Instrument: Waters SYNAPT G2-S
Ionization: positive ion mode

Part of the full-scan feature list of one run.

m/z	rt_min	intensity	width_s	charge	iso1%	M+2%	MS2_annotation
796.5386	14.98	1.1e4	34	-	-	-
764.5182	15.07	5.4e4	34	1	47	-
738.5027	15.07	4.9e4	22	1	58	-
814.5332	15.07	2.7e4	30	1	48	-
790.5539	15.07	2.3e4	30	-	-	-
597.4844	15.07	1.8e4	16	1	45	-
724.4931	15.07	1.8e4	25	-	-	-
786.5003	15.07	1.8e4	30	1	39	29
760.4851	15.07	1.7e4	22	-	-	-
623.4998	15.13	1.9e4	30	1	47	-
840.5439	15.13	1.3e4	27	1	61	-
714.5025	15.13	1.1e4	16	1	49	-
792.5510	15.19	1.0e5	27	1	36	21
813.5672	15.19	3.4e4	21	1	59	8
820.5772	15.19	3.3e4	30	1	43	11
716.5181	15.19	2.3e4	21	1	69	-
838.5539	15.19	1.5e4	36	-	-	-
840.5653	15.19	1.4e4	39	1	44	39
806.5645	15.28	1.7e6	30	1	48	-	PC 38:6, C46H80NO8P [M+H]+
769.5441	15.28	3.3e5	18	-	-	-
828.5469	15.28	3.1e5	34	1	46	-
844.5212	15.28	1.8e5	30	1	47	-
791.5555	15.28	8.4e4	21	-	-	-
818.5646	15.28	6.5e4	27	1	50	-
742.5334	15.28	2.4e4	25	1	48	-
750.5085	15.28	2.1e4	30	-	-	-
780.5007	15.28	1.8e4	18	1	27	-
772.5115	15.28	1.7e4	23	-	-	-
575.5004	15.28	1.2e4	25	1	47	-
177.1117	15.28	1.1e4	21	-	-	-
732.5499	15.34	2.7e5	23	1	39	10
704.5085	15.34	1.3e5	18	1	13	-
772.5784	15.34	2.2e4	78	1	55	22
780.5491	15.43	2.0e6	34	1	45	-	C42H80NNaO8P+
818.5056	15.43	2.0e5	30	1	46	-
730.5345	15.43	1.2e5	27	1	41	-
768.5491	15.43	6.1e4	23	-	-	-
770.5031	15.43	3.7e4	27	1	48	-
790.5338	15.43	2.7e4	21	1	56	-
627.5319	15.43	1.7e4	18	1	46	-
841.4951	15.43	1.4e4	21	-	-	-
703.5703	15.43	1.2e4	52	-	-	-
758.5656	15.49	2.7e6	21	1	43	-	C42H81NO8P+
756.5502	15.49	6.0e5	21	1	44	-
785.5835	15.49	1.5e5	25	1	64	26
595.2826	15.49	1.2e5	21	1	23	6
645.2953	15.49	5.0e4	21	1	28	-
823.5398	15.49	3.7e4	21	1	65	25
659.2534	15.49	3.3e4	26	1	30	-
617.2640	15.49	3.2e4	18	-	-	-
752.5161	15.49	2.8e4	30	1	47	-
665.2641	15.49	2.5e4	21	1	34	-
611.2532	15.49	2.3e4	30	-	-	-
507.2672	15.49	1.8e4	18	-	-	-
768.4896	15.49	1.8e4	30	-	-	-
633.2379	15.49	1.6e4	13	-	-	-
661.2670	15.49	1.5e4	21	1	31	-
681.2384	15.49	1.4e4	18	-	-	-
449.2650	15.49	1.4e4	18	-	-	-
759.4321	15.49	1.4e4	30	1	43	-
637.2695	15.49	1.3e4	21	-	-	-
667.2791	15.49	1.2e4	18	-	-	-
796.5211	15.57	6.1e5	21	1	43	17
778.5318	15.57	1.9e5	26	1	43	-
794.5058	15.57	1.4e5	21	1	44	-
643.2820	15.57	1.3e5	21	1	30	-
313.2727	15.57	1.1e5	26	1	19	-
848.5347	15.57	1.0e5	21	1	44	-
621.2987	15.57	7.2e4	16	1	27	-
339.2884	15.57	6.3e4	21	1	21	-
537.2801	15.57	4.5e4	26	1	26	-
623.3131	15.57	4.3e4	16	1	29	-
721.4737	15.57	2.9e4	26	1	45	11
555.2896	15.57	2.8e4	21	1	28	-
565.3108	15.57	2.5e4	21	1	27	-
533.2823	15.57	2.2e4	16	1	28	-
475.2798	15.57	2.1e4	18	1	28	-
563.2956	15.57	2.1e4	16	-	-	-
737.4479	15.57	2.0e4	21	1	44	20
847.5245	15.57	2.0e4	16	-	-	-
581.3053	15.57	1.7e4	16	1	32	-
808.5082	15.57	1.4e4	16	1	51	-
363.2875	15.57	1.2e4	26	1	26	-
603.2902	15.64	1.2e5	21	1	29	16
341.3038	15.64	6.9e4	25	1	22	-
361.2724	15.64	4.1e4	21	1	24	-
583.3200	15.64	2.3e4	21	1	30	-
498.2804	15.64	2.3e4	16	-	-	-
548.2934	15.64	1.8e4	16	-	-	-
480.2701	15.64	1.8e4	16	-	-	-
269.2258	15.64	1.6e4	21	1	18	-
520.2623	15.64	1.5e4	18	-	-	-
585.2798	15.64	1.5e4	21	1	39	-
478.3272	15.70	3.3e4	21	-	-	-
526.3116	15.70	2.8e4	16	1	25	-
546.2796	15.70	1.6e4	16	-	-	-
508.3016	15.70	1.4e4	16	-	-	-
570.2791	15.70	1.3e4	16	-	-	-
842.5164	15.70	1.0e4	30	-	-	-
113.9638	15.84	1.0e4	30	-	-	-
808.7947	15.99	1.9e4	26	-	-	-
814.4734	15.99	1.8e4	26	-	-	-
808.8940	15.99	1.7e4	21	-	-	-
808.8472	15.99	1.7e4	18	-	-	-
814.4038	15.99	1.7e4	18	-	-	-
814.3387	15.99	1.6e4	18	3	74	-
814.2727	15.99	1.5e4	18	-	-	-
763.6294	15.99	1.1e4	18	-	-	-
770.3729	15.99	1.1e4	18	-	-	-
808.7450	16.08	2.0e4	21	-	-	-
770.2291	16.08	1.1e4	16	-	-	-
808.6412	16.08	1.0e4	21	-	-	-
